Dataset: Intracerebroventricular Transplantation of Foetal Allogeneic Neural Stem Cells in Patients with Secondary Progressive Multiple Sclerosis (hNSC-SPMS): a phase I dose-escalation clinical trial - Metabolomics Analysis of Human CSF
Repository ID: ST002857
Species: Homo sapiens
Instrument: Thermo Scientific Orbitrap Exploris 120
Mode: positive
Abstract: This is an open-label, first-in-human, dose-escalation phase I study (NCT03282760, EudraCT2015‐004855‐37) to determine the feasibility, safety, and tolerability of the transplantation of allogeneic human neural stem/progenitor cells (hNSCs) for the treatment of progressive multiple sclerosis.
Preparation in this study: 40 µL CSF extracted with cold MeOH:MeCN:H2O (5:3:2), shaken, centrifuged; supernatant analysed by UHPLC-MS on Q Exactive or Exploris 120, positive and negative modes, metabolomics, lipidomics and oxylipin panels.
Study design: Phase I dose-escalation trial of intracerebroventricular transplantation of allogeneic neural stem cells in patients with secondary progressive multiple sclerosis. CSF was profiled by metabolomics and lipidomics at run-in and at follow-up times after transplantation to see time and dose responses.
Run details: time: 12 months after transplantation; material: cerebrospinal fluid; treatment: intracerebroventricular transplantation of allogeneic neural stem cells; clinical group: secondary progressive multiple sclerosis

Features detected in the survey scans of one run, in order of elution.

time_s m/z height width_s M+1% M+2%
115 327.2168 1.5e5 1 - -
115 309.1672 1.5e5 3 - -
115 163.0389 1.4e5 1 - -
115 555.1763 1.3e5 17 - -
115 472.3272 8.8e4 1 - -
115 227.1281 8.8e4 9 - -
115 311.1464 7.1e4 7 - -
115 538.1467 5.8e4 1 - -
116 171.0139 3.7e5 1 - -
116 194.0299 2.9e5 1 - -
116 228.1594 2.2e5 2 - -
116 585.2711 1.4e5 1 - -
116 271.1150 1.2e5 2 - -
116 223.0939 1.0e5 2 - -
116 291.1956 9.8e4 1 - -
116 309.1308 9.3e4 4 - -
116 291.1202 7.0e4 8 - -
116 138.0550 5.9e4 2 - -
116 339.1415 5.6e4 4 - -
116 250.1413 4.8e5 1 - -
116 267.1566 4.4e5 2 - -
116 153.0546 3.6e5 1 - -
116 367.2091 2.9e5 2 - -
116 127.1119 1.9e5 1 - -
116 197.0000 1.5e5 1 - -
116 225.0429 1.1e5 4 - -
116 227.1642 1.0e5 2 - -
116 185.1172 9.7e4 4 - -
116 277.1045 9.5e4 3 - -
116 337.1622 8.7e4 6 - -
116 226.1802 7.0e4 1 - -
116 359.0286 7.0e4 1 - -
116 201.1121 6.8e4 6 - -
116 218.0424 4.3e5 1 - -
116 158.0634 3.2e5 1 - -
116 345.2272 3.1e5 1 - -
116 223.9884 2.8e5 21 - -
116 287.0174 2.3e5 2 - -
116 353.1571 1.0e5 2 - -
116 145.1223 9.6e4 3 - -
